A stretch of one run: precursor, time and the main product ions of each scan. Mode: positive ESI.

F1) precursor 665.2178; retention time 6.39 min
STRONG, over 25%	337.0950 351.1107
MEDIUM, 5 to 25%	338.0984 352.1146
WEAK, up to 5%	371.2015 663.4101

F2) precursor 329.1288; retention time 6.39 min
STRONG, over 25%	105.0302 119.0456 149.0553 163.0709
MEDIUM, 5 to 25%	164.0753
WEAK, up to 5%	91.0514 150.0578

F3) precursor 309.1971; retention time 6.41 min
STRONG, over 25%	193.1162
MEDIUM, 5 to 25%	123.0401 179.1017 194.1194

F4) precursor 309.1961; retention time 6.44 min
STRONG, over 25%	165.0862 193.1166
MEDIUM, 5 to 25%	123.0399 149.0552 151.1070 166.0887 179.1006 194.1197 263.1943 291.1862
WEAK, up to 5%	81.0317 105.0311 107.0816 167.1008

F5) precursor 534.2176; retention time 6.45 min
STRONG, over 25%	149.0551
MEDIUM, 5 to 25%	105.0305 150.0585 193.0797
WEAK, up to 5%	113.0566 351.1337

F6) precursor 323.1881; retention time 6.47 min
STRONG, over 25%	136.9954
MEDIUM, 5 to 25%	109.0016 155.0054
WEAK, up to 5%	211.0654

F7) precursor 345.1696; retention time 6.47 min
STRONG, over 25%	105.0303 163.0703 289.1085 345.1688
MEDIUM, 5 to 25%	215.0391 233.0464 290.1096
WEAK, up to 5%	106.0358 107.0826 109.0609 133.0959 163.1047 163.1427 164.0719

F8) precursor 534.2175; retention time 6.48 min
STRONG, over 25%	149.0551
MEDIUM, 5 to 25%	105.0305 150.0583 193.0794

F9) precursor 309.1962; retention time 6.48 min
STRONG, over 25%	165.0857
MEDIUM, 5 to 25%	149.0541 151.1068 166.0907 179.1007 193.1166
WEAK, up to 5%	79.0543 105.0301 107.0819 123.0405 135.0758 263.1906 291.1852

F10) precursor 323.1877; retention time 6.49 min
STRONG, over 25%	136.9953
MEDIUM, 5 to 25%	109.0013 155.0056
WEAK, up to 5%	211.0668

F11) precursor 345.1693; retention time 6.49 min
STRONG, over 25%	105.0307 163.0697 289.1086 345.1682
MEDIUM, 5 to 25%	106.0337 164.0742 215.0385 233.0460
WEAK, up to 5%	95.0818 135.0771 163.0348 215.0157 290.1090

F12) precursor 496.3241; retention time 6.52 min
STRONG, over 25%	184.0674
MEDIUM, 5 to 25%	104.1038 124.9956 185.0703 496.3240
WEAK, up to 5%	86.0940 313.2629 478.3125

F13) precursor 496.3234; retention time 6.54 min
STRONG, over 25%	184.0669
MEDIUM, 5 to 25%	86.0942 104.1035 124.9951 185.0689 496.3239
WEAK, up to 5%	258.1035 313.2628 478.3112

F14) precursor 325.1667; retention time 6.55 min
STRONG, over 25%	98.9811 138.9729 156.9844
MEDIUM, 5 to 25%	105.0294 110.9787 136.9947 197.0064 213.0447 215.0149
WEAK, up to 5%	95.0825 109.0002 121.0977 135.1131 155.0069

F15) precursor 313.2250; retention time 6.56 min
STRONG, over 25%	105.0304 149.0544
MEDIUM, 5 to 25%	150.0582 313.2242
WEAK, up to 5%	125.0553

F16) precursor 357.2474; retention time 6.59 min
STRONG, over 25%	105.0300 163.0694 357.2483
WEAK, up to 5%	106.0323 164.0722

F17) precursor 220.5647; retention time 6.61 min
STRONG, over 25%	105.0303 178.9949 197.0041 215.0150
MEDIUM, 5 to 25%	77.0375 95.0467 106.0350 150.9786 160.9851 168.9895 198.0081 216.0163
WEAK, up to 5%	116.9966 151.9801

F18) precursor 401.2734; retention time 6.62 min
STRONG, over 25%	401.2729
MEDIUM, 5 to 25%	105.0300 163.0690
WEAK, up to 5%	123.1126 135.1122 145.0941 147.1078 159.1107 164.0712 197.0047 231.1380 343.1149 399.2507 399.2896

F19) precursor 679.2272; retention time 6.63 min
STRONG, over 25%	337.0916 365.1223
MEDIUM, 5 to 25%	335.2060 338.0952 366.1255 676.3790
WEAK, up to 5%	676.8779

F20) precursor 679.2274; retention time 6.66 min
STRONG, over 25%	337.0916 365.1219
MEDIUM, 5 to 25%	338.0958 366.1259 676.3770 676.8808
WEAK, up to 5%	335.2072 677.3829

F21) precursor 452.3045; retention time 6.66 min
STRONG, over 25%	155.0646 157.0799 163.1264
MEDIUM, 5 to 25%	89.0568 101.0926 107.0672 111.0408 145.1165 156.0680 173.0742 217.0987 255.1492 317.1839 449.2362

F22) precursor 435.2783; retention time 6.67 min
STRONG, over 25%	155.0644
MEDIUM, 5 to 25%	89.0568 101.0925 111.0396 145.1174 156.0688 157.0799 163.1266 173.0741 217.0990 261.1230 317.1845
WEAK, up to 5%	107.0653 127.0704

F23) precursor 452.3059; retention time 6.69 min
STRONG, over 25%	145.1174 155.0647 163.1269
MEDIUM, 5 to 25%	89.0570 101.0922 105.0292 107.0666 111.0395 156.0675 157.0801 173.0746 217.0991 255.1499 317.1843

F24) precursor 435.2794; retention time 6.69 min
STRONG, over 25%	155.0647
MEDIUM, 5 to 25%	89.0572 111.0399 145.1174 156.0683 157.0799 163.1272 173.0738 217.0986 261.1250 317.1823
WEAK, up to 5%	101.0925 107.0681 127.0699

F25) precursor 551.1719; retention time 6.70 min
STRONG, over 25%	149.0542
MEDIUM, 5 to 25%	105.0300 150.0576 193.0786

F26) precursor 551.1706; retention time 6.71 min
STRONG, over 25%	149.0539
MEDIUM, 5 to 25%	105.0294 150.0570 193.0785

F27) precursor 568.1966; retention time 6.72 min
STRONG, over 25%	149.0537
MEDIUM, 5 to 25%	105.0294 150.0570 193.0785 227.1662
WEAK, up to 5%	199.1720 340.2469

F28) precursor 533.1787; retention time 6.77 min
STRONG, over 25%	105.0290 163.0683 301.0963 362.1125 399.0943 503.1165 521.1260
MEDIUM, 5 to 25%	149.0532 164.0715 215.0130 381.0846 400.0974 504.1197 522.1306

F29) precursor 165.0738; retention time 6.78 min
STRONG, over 25%	95.0453 105.0307
MEDIUM, 5 to 25%	77.0362 106.0339
WEAK, up to 5%	96.0483

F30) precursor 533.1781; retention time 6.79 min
STRONG, over 25%	105.0289 163.0681 301.0963 362.1122 399.0941 503.1163
MEDIUM, 5 to 25%	149.0531 164.0714 215.0127 363.1151 381.0848 400.0975 504.1198 521.1255

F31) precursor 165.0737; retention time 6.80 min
STRONG, over 25%	95.0453 105.0304
MEDIUM, 5 to 25%	77.0362 106.0334
WEAK, up to 5%	96.0485

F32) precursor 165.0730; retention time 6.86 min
STRONG, over 25%	77.0358 95.0450 105.0300
MEDIUM, 5 to 25%	106.0327
WEAK, up to 5%	96.0479

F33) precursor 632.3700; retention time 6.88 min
STRONG, over 25%	89.0555 121.0586 133.0800 177.1036 247.1940 337.1884 355.1982
MEDIUM, 5 to 25%	102.0631 124.0752 144.0697 165.0835 291.2164 407.1853 451.2084

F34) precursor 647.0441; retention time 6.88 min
STRONG, over 25%	89.0560 121.0588 133.0794 177.1036 247.1936
MEDIUM, 5 to 25%	102.0622 124.0743 144.0699 165.0836 291.2189 337.0885 353.1608 407.1855 451.2064

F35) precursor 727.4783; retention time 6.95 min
STRONG, over 25%	89.0621 121.0676 133.0892 177.1165 247.2114 291.2389 724.4458 724.9482 725.4505
MEDIUM, 5 to 25%	102.0703 124.0839 144.0806 147.0837 165.0947

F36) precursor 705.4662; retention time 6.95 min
STRONG, over 25%	89.0623 121.0680 133.0891 177.1165 247.2115 291.2389 702.4329 702.9352 703.4376
MEDIUM, 5 to 25%	102.0707 124.0841 147.0840 155.1026 165.0950

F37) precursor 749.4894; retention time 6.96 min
STRONG, over 25%	89.0623 133.0890 177.1163 247.2116 291.2390 746.4594 746.9627 747.4649
MEDIUM, 5 to 25%	121.0676 124.0841 144.0805 165.0950 166.0944 451.2422

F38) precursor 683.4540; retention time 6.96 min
STRONG, over 25%	89.0621 121.0676 133.0892 177.1163 247.2115 291.2390 680.4178 680.9201 681.4222
MEDIUM, 5 to 25%	102.0706 124.0840 147.0837 155.1029 165.0950

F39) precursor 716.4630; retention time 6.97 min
STRONG, over 25%	89.0624 133.0891 177.1166 247.2111 291.2388 451.2408
MEDIUM, 5 to 25%	121.0675 144.0812 147.0844 165.0952 166.0947 221.1432 407.2131 495.2690

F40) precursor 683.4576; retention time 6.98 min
STRONG, over 25%	89.0633 121.0690 133.0905 177.1181 247.2145 291.2415 680.4255 680.9284 681.4287
MEDIUM, 5 to 25%	102.0715 124.0856 144.0822 147.0852 165.0963

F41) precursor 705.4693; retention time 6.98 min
STRONG, over 25%	89.0632 121.0687 133.0905 177.1182 247.2141 291.2412 702.4402 702.9416 703.4438
MEDIUM, 5 to 25%	102.0714 124.0851 144.0822 165.0966 451.2453

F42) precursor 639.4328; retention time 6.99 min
STRONG, over 25%	89.0631 121.0691 133.0905 177.1185 247.2136 291.2416 636.3970 636.8990 637.4006
MEDIUM, 5 to 25%	102.0713 124.0849 147.0852 155.1045 165.0966

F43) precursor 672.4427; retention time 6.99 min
STRONG, over 25%	89.0633 121.0683 133.0904 144.0818 177.1182 247.2141 291.2417 407.2174 451.2448
MEDIUM, 5 to 25%	147.0853 165.0965 166.0967 221.1463 495.2740

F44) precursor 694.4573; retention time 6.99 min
STRONG, over 25%	89.0633 121.0688 133.0905 177.1185 247.2138 291.2416 451.2453
MEDIUM, 5 to 25%	144.0822 165.0969 166.0963 407.2173 495.2739 669.4069 691.4243

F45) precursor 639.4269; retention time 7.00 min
STRONG, over 25%	89.0636 121.0690 133.0908 177.1184 247.2146 291.2426 636.3986 636.9008 637.3995
MEDIUM, 5 to 25%	102.0717 124.0851 144.0822 147.0853 165.0969

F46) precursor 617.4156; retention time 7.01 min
STRONG, over 25%	89.0632 121.0689 133.0908 177.1185 247.2147 291.2420 614.3848 614.8876 615.3878
MEDIUM, 5 to 25%	102.0721 124.0855 147.0856 165.0964 407.2201

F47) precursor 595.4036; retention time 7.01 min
STRONG, over 25%	89.0635 121.0693 133.0908 177.1185 247.2147 592.3705 592.8735 593.3734
MEDIUM, 5 to 25%	102.0721 124.0852 147.0859 165.0971 291.2429 451.2477

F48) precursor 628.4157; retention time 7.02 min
STRONG, over 25%	89.0633 121.0689 133.0907 177.1184 247.2143 291.2430 407.2180 451.2461
MEDIUM, 5 to 25%	144.0825 147.0853 165.0968 241.2247 495.2744 603.3601

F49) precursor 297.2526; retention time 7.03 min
STRONG, over 25%	81.0733 95.0890 169.1282
MEDIUM, 5 to 25%	67.0577 91.0579 93.0736 107.0896 109.1053 121.1047 127.1163 135.1214 155.1483 170.1317 279.2419

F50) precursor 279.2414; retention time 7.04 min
STRONG, over 25%	81.0724 95.0893 109.1050 149.0288 169.1284
MEDIUM, 5 to 25%	67.0589 79.0576 93.0738 105.0743 107.0892 119.0901 135.1208 155.1497 279.2416

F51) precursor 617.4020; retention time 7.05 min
STRONG, over 25%	319.2353 617.3931
MEDIUM, 5 to 25%	89.0632 121.0693 133.0905 177.1191 247.2149 291.2416 614.3837 614.8860 615.3882
WEAK, up to 5%	124.0852 320.2387 451.2451

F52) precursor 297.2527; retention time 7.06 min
STRONG, over 25%	81.0737 95.0891 109.1047 169.1282
MEDIUM, 5 to 25%	79.0580 93.0735 107.0895 121.1054 135.1214 155.1483 169.1632 170.1308 183.1441 251.2449

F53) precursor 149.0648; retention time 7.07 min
STRONG, over 25%	105.0382
MEDIUM, 5 to 25%	77.0421 95.0529 149.0653
WEAK, up to 5%	106.0387

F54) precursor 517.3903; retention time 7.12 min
STRONG, over 25%	517.3912
WEAK, up to 5%	89.0637 121.0679 133.0913 144.0816 177.1184 227.1375 451.2480 515.3412

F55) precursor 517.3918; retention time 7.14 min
STRONG, over 25%	517.3938
WEAK, up to 5%	85.1058 87.0487 89.0636 121.0696 133.0920 144.0837 177.1190 221.1458 515.3391 515.3781

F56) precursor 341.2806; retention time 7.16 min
STRONG, over 25%	105.0383 163.0826 341.2821
MEDIUM, 5 to 25%	106.0414 164.0843 339.2464
WEAK, up to 5%	121.1062 251.0889

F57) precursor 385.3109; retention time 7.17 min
STRONG, over 25%	385.3108
WEAK, up to 5%	89.0639 163.0347 207.0641 233.0819 251.0921 277.1089 293.1585 321.1323 340.2389 362.2545 365.1712 383.2557 383.7564

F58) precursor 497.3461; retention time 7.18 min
STRONG, over 25%	494.3368 497.3444
MEDIUM, 5 to 25%	89.0645 133.0923 177.1210 241.2276 494.8373 495.3378
WEAK, up to 5%	85.1070 102.0734 144.0853 251.0896 277.1080 495.8421

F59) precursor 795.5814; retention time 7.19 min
STRONG, over 25%	795.5809
WEAK, up to 5%	89.0642 133.0913 177.1184 792.6310 793.5647

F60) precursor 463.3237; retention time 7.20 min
STRONG, over 25%	463.3241
WEAK, up to 5%	89.0636 133.0922 156.0833 163.0823 177.1199 186.0932 199.1029 333.1999 337.1780 371.2256 377.2134 415.2014 433.2151

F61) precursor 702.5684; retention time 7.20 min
STRONG, over 25%	89.0641 133.0920 177.1197 702.5687
MEDIUM, 5 to 25%	85.1056 111.1220 117.0951 127.1532 134.0943 221.1480 315.3043 503.3275 685.5413 686.5414

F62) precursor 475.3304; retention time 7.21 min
STRONG, over 25%	472.3190 472.8230 473.3665 475.3285
MEDIUM, 5 to 25%	89.0641 133.0919 177.1215
WEAK, up to 5%	85.1063 102.0718 251.0899 277.1068 450.3056

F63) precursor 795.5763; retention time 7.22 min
STRONG, over 25%	795.5766
WEAK, up to 5%	89.0632 133.0907 177.1185 792.6234 793.5595

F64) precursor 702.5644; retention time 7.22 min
STRONG, over 25%	89.0636 133.0910 177.1188 685.5375 702.5651
MEDIUM, 5 to 25%	85.1051 113.1367 117.0955 221.1464 265.1753 271.2724 315.3018 503.3265 686.5419

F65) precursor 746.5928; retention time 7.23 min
STRONG, over 25%	89.0635 133.0910 177.1191 729.5655 746.5926
MEDIUM, 5 to 25%	85.1051 113.1374 117.0953 127.1535 221.1467 265.1759 315.3004 547.3552 730.5659

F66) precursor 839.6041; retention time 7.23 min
STRONG, over 25%	839.6046
WEAK, up to 5%	89.0635 133.0911 177.1188 835.6531 836.6534 837.5854

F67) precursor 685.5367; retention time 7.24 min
STRONG, over 25%	89.0631 133.0910 177.1194 683.4620
MEDIUM, 5 to 25%	85.1051 99.1209 111.1207 113.1377 117.0957 131.0757 134.0945 221.1466
WEAK, up to 5%	127.1541 183.2175

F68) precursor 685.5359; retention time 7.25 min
STRONG, over 25%	89.0636 133.0908 177.1188
MEDIUM, 5 to 25%	85.1050 113.1366 117.0957 127.1537 131.0750 134.0937 175.1031 221.1464 683.4587
WEAK, up to 5%	71.0899 87.0472

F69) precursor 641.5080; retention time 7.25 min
STRONG, over 25%	89.0634 133.0907 177.1187 639.4313
MEDIUM, 5 to 25%	71.0889 85.1049 113.1368 117.0949 127.1524 131.0747 134.0941 221.1455 459.2980
WEAK, up to 5%	111.1205

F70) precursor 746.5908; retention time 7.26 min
STRONG, over 25%	89.0637 133.0905 177.1185 729.5633 746.5927
MEDIUM, 5 to 25%	85.1049 113.1371 117.0955 221.1469 265.1742 271.2734 315.3013 547.3555 730.5674

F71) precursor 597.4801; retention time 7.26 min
STRONG, over 25%	89.0635 133.0906 177.1187 595.4032
MEDIUM, 5 to 25%	71.0898 85.1046 117.0947 134.0945 149.0649 163.0823 221.1460 233.0863 381.1050 415.2719

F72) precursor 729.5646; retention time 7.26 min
STRONG, over 25%	89.0636 133.0907 177.1185
MEDIUM, 5 to 25%	85.1049 87.0479 99.1205 117.0957 127.1523 131.0745 134.0937 175.1024 221.1471 271.2747 727.4857

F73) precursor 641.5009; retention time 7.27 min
STRONG, over 25%	89.0625 133.0891 177.1167
MEDIUM, 5 to 25%	71.0885 85.1034 99.1198 113.1355 117.0940 134.0933 221.1443 639.4221
WEAK, up to 5%	87.0460 127.1518 183.2166

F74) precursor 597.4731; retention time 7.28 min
STRONG, over 25%	89.0624 133.0892 177.1164
MEDIUM, 5 to 25%	71.0890 85.1039 87.0470 111.1200 113.1354 117.0940 127.1524 134.0924 221.1434 415.2641 595.3970

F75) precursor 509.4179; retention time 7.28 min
STRONG, over 25%	89.0622 133.0891 177.1165 507.3430
MEDIUM, 5 to 25%	71.0883 83.0882 85.1043 111.1185 113.1354 134.0921 178.1189 239.1551 327.2105 333.1985

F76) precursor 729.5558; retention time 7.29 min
STRONG, over 25%	89.0623 133.0892 177.1167
MEDIUM, 5 to 25%	85.1041 87.0475 113.1355 117.0939 127.1516 134.0932 183.2155 221.1433 271.2693
WEAK, up to 5%	131.0723 315.2954

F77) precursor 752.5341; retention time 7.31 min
STRONG, over 25%	751.5302 752.5335

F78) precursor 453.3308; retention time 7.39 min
STRONG, over 25%	89.0618 133.0879 450.2915 450.7932
MEDIUM, 5 to 25%	85.1028 124.0818 177.1133 207.0581 251.0848 277.1000 428.2762 428.7801 451.2948 451.7941

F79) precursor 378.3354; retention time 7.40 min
STRONG, over 25%	85.1034 89.0617 133.0884 195.1260
MEDIUM, 5 to 25%	71.0880 86.1081 90.0633 107.0685 134.0907 151.1002 177.1135
WEAK, up to 5%	97.1030 111.1203 125.1375

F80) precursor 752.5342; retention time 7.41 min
STRONG, over 25%	751.5314 752.5350

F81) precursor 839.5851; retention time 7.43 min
STRONG, over 25%	839.5856
WEAK, up to 5%	89.0616 133.0884 177.1140 836.6387

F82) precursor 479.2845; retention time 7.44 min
STRONG, over 25%	137.0020 219.0086
MEDIUM, 5 to 25%	89.0613 133.0882 177.1147 191.0129 200.9970 220.0116 237.0188 275.0726 283.1792 293.0829 349.1463
WEAK, up to 5%	193.0648

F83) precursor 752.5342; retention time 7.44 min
STRONG, over 25%	751.5314 752.5347

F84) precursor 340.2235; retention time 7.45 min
STRONG, over 25%	251.0836 340.2246
MEDIUM, 5 to 25%	105.0347 161.0667 163.0297 163.0778 205.0941 207.0566 233.0714 249.1214 277.0994 296.1974 318.2115 321.1255

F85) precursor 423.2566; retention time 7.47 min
STRONG, over 25%	152.9970 162.9814 180.9922
MEDIUM, 5 to 25%	134.9860 199.0028
WEAK, up to 5%	181.9961 237.0553

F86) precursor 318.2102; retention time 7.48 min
STRONG, over 25%	149.0617 207.0565 251.0842 277.0994 318.2106
MEDIUM, 5 to 25%	105.0352 150.0648 161.0673 163.0308 181.0402 183.0818 227.1075 233.0723 296.1982

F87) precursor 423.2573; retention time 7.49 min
STRONG, over 25%	152.9970 162.9815 180.9923
MEDIUM, 5 to 25%	134.9861 199.0031
WEAK, up to 5%	181.9955 237.0557

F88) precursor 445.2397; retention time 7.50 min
STRONG, over 25%	443.3415
MEDIUM, 5 to 25%	445.2399
WEAK, up to 5%	179.0707 315.1017 389.1764

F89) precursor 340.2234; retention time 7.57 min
STRONG, over 25%	105.0351 163.0767 251.0833 340.2235
MEDIUM, 5 to 25%	161.0669 163.0288 181.0412 183.0812 207.0552 233.0712 249.1205 277.1001 318.2104 321.1263

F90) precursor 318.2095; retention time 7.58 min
STRONG, over 25%	207.0557 233.0720 251.0830 277.0994 318.2095
MEDIUM, 5 to 25%	149.0614 150.0656 161.0659 163.0307 181.0401 183.0797 205.0948 227.1064 296.1957

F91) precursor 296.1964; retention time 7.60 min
STRONG, over 25%	161.0669 163.0303 183.0797 205.0939 207.0568 233.0733 251.0839 277.0992 296.1963
MEDIUM, 5 to 25%	145.0185 181.0402 189.0457 225.0661 274.1816

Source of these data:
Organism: Homo sapiens
MS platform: maXis
Preparation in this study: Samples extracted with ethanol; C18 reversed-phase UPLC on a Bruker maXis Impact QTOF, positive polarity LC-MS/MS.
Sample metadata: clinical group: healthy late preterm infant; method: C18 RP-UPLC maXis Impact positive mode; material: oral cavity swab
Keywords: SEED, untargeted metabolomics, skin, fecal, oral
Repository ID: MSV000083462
